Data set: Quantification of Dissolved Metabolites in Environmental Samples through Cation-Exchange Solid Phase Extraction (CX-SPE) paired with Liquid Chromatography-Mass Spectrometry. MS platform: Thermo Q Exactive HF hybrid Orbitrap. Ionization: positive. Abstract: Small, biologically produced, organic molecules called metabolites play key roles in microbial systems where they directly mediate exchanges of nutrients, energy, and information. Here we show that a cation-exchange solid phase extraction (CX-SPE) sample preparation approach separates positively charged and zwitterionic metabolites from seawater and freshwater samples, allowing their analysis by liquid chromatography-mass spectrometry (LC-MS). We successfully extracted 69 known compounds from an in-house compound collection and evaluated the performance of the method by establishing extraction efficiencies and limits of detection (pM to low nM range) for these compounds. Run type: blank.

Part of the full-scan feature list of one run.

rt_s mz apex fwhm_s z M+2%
11 60.058 2.5e5 19 - -
16 128.954 2.4e5 10 - -
17 214.099 1.8e5 7 - -
19 62.982 1.5e5 180 - -
20 128.954 2.6e5 67 - -
22 91.051 1.1e5 193 - -
28 88.113 1.2e5 116 - -
29 87.056 5.6e5 213 - -
29 105.045 1.3e5 7 - -
41 212.033 1.2e5 180 - -
48 444.380 1.5e5 501 - -
49 213.094 1.1e5 89 - -
53 75.056 4.6e5 117 - -
58 272.970 2.5e5 89 - -
60 86.061 1.7e5 26 - -
62 105.045 1.3e5 114 - -
82 239.139 1.3e5 112 - -
88 473.265 4.7e5 13 1 5
88 415.212 1.9e5 14 1 -
88 460.270 1.8e5 12 - -
88 432.238 1.7e5 15 - -
91 268.170 1.4e5 11 - -
94 85.077 2.6e5 4 - -
96 185.154 2.4e5 9 1 -
96 171.138 1.2e5 8 - -
97 181.122 1.5e5 9 - -
97 195.138 1.3e5 9 - -
97 101.060 1.1e5 12 - -
97 211.133 1.1e5 12 - -
98 158.154 5.8e5 9 1 -
99 167.107 1.4e5 9 - -
99 228.196 2.6e5 49 1 -
99 309.227 2.4e5 11 1 -
99 163.075 1.0e5 13 - -
100 113.060 4.8e5 8 1 -
100 217.107 4.8e5 8 1 -
100 315.110 2.0e5 9 1 -
100 153.091 1.6e5 8 - -
100 234.134 1.5e5 8 - -
100 219.123 1.5e5 7 - -
